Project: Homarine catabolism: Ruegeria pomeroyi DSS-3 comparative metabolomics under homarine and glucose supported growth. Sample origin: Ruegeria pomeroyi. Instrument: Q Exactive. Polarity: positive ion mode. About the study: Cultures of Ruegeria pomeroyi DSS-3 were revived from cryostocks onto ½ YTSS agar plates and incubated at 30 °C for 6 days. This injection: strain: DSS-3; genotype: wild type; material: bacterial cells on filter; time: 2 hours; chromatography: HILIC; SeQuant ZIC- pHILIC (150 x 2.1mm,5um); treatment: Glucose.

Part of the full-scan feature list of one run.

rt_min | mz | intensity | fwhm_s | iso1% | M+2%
5.58 | 187.144 | 1.8e4 | 99 | - | -
5.58 | 150.091 | 1.8e4 | 9 | - | -
5.58 | 107.086 | 1.7e4 | 26 | - | -
5.58 | 282.191 | 1.7e4 | 23 | - | -
5.58 | 220.170 | 1.6e4 | 39 | - | -
5.60 | 334.310 | 2.6e4 | 9 | - | -
5.60 | 164.136 | 2.5e4 | 101 | - | -
5.60 | 189.139 | 2.3e4 | 56 | - | -
5.62 | 90.056 | 6.3e4 | 32 | - | -
5.62 | 445.165 | 1.9e4 | 65 | - | -
5.62 | 344.299 | 1.7e4 | 32 | - | -
5.62 | 209.154 | 1.7e4 | 13 | - | -
5.63 | 371.327 | 2.2e4 | 58 | - | -
5.63 | 224.165 | 2.1e4 | 10 | - | -
5.63 | 245.095 | 2.0e4 | 112 | - | -
5.63 | 193.159 | 1.9e4 | 19 | - | -
5.63 | 468.390 | 1.8e4 | 17 | - | -
5.65 | 492.324 | 8.2e4 | 257 | - | -
5.65 | 182.048 | 2.4e4 | 46 | - | -
5.65 | 478.865 | 1.9e4 | 13 | - | -
5.66 | 229.199 | 3.1e4 | 54 | - | -
5.66 | 610.183 | 2.3e4 | 11 | - | -
5.68 | 148.097 | 4.3e4 | 19 | - | -
5.68 | 170.060 | 3.7e4 | 17 | - | -
5.68 | 278.211 | 2.4e4 | 17 | - | -
5.68 | 405.200 | 1.6e4 | 9 | - | -
5.70 | 69.045 | 3.2e4 | 29 | - | -
5.70 | 273.254 | 1.9e4 | 23 | - | -
5.73 | 141.509 | 5.0e4 | 12 | - | -
5.73 | 141.162 | 3.5e4 | 9 | - | -
5.73 | 144.087 | 3.2e4 | 10 | - | -
5.73 | 475.297 | 2.4e4 | 31 | - | -
5.73 | 394.353 | 2.2e4 | 16 | - | -
5.74 | 140.143 | 4.8e4 | 30 | - | -
5.74 | 396.916 | 3.9e4 | 12 | - | -
5.74 | 680.480 | 3.6e4 | 20 | - | -
5.74 | 469.938 | 3.1e4 | 33 | - | -
5.74 | 275.175 | 3.0e4 | 9 | - | -
5.74 | 130.062 | 1.9e4 | 7 | - | -
5.76 | 552.871 | 2.8e4 | 17 | - | -
5.78 | 93.041 | 7.9e4 | 364 | - | -
5.78 | 87.092 | 4.9e4 | 10 | - | -
5.78 | 262.124 | 2.9e4 | 13 | - | -
5.78 | 79.042 | 2.7e4 | 8 | - | -
5.79 | 94.046 | 7.1e4 | 13 | - | -
5.79 | 66.035 | 3.4e4 | 121 | - | -
5.79 | 302.147 | 2.6e4 | 6 | - | -
5.79 | 420.332 | 2.3e4 | 7 | - | -
5.81 | 316.284 | 4.7e4 | 18 | - | -
5.84 | 125.071 | 1.1e5 | 25 | - | -
5.84 | 316.188 | 8.2e4 | 47 | - | -
5.84 | 391.961 | 4.5e4 | 45 | - | -
5.84 | 277.095 | 4.3e4 | 40 | - | -
5.84 | 166.072 | 3.9e4 | 17 | - | -
5.85 | 152.047 | 5.1e4 | 145 | - | -
5.85 | 208.170 | 4.5e4 | 43 | - | -
5.85 | 89.072 | 4.4e4 | 10 | - | -
5.87 | 102.092 | 6.1e4 | 19 | - | -
5.87 | 383.399 | 4.6e4 | 30 | - | -
5.87 | 179.162 | 3.8e4 | 80 | - | -
5.87 | 130.050 | 3.3e4 | 13 | - | -
5.87 | 112.113 | 3.2e4 | 10 | - | -
5.88 | 256.264 | 5.4e4 | 182 | - | -
5.88 | 91.055 | 5.3e4 | 24 | - | -
5.88 | 162.009 | 4.1e4 | 18 | - | -
5.88 | 67.042 | 3.4e4 | 25 | - | -
5.90 | 220.133 | 7.9e4 | 373 | - | -
5.90 | 106.053 | 5.9e4 | 194 | - | -
5.91 | 216.086 | 6.6e4 | 63 | - | -
5.91 | 474.894 | 4.9e4 | 52 | - | -
5.91 | 256.166 | 4.7e4 | 55 | - | -
5.93 | 132.102 | 6.5e4 | 34 | - | -
5.93 | 161.096 | 6.2e4 | 332 | - | -
5.93 | 313.176 | 6.0e4 | 20 | - | -
5.95 | 144.087 | 1.0e5 | 15 | - | -
5.95 | 141.162 | 8.1e4 | 10 | - | -
5.96 | 81.045 | 1.3e5 | 92 | - | -
5.96 | 105.045 | 8.3e4 | 9 | - | -
5.98 | 298.115 | 1.2e5 | 30 | - | -
5.98 | 152.057 | 1.0e5 | 29 | - | -
5.98 | 175.123 | 9.3e4 | 278 | - | -
5.98 | 151.131 | 5.0e4 | 29 | - | -
5.98 | 244.264 | 4.0e4 | 42 | - | -
5.98 | 69.045 | 3.9e4 | 6 | - | -
5.99 | 141.105 | 1.1e5 | 17 | - | -
5.99 | 339.264 | 1.0e5 | 253 | - | -
5.99 | 94.066 | 8.8e4 | 11 | - | -
5.99 | 226.159 | 5.2e4 | 216 | - | -
5.99 | 79.042 | 4.4e4 | 9 | - | -
6.01 | 84.064 | 1.4e5 | 134 | - | -
6.01 | 201.137 | 1.3e5 | 18 | - | -
6.01 | 96.077 | 7.1e4 | 22 | - | -
6.01 | 144.081 | 6.8e4 | 28 | - | -
6.01 | 120.067 | 4.5e4 | 8 | - | -
6.01 | 140.987 | 4.4e4 | 11 | - | -
6.04 | 119.061 | 1.6e5 | 20 | - | -
6.04 | 281.140 | 6.9e4 | 14 | - | -
6.04 | 116.071 | 6.0e4 | 6 | - | -
6.04 | 256.166 | 5.1e4 | 20 | - | -
6.04 | 384.358 | 5.0e4 | 69 | - | -
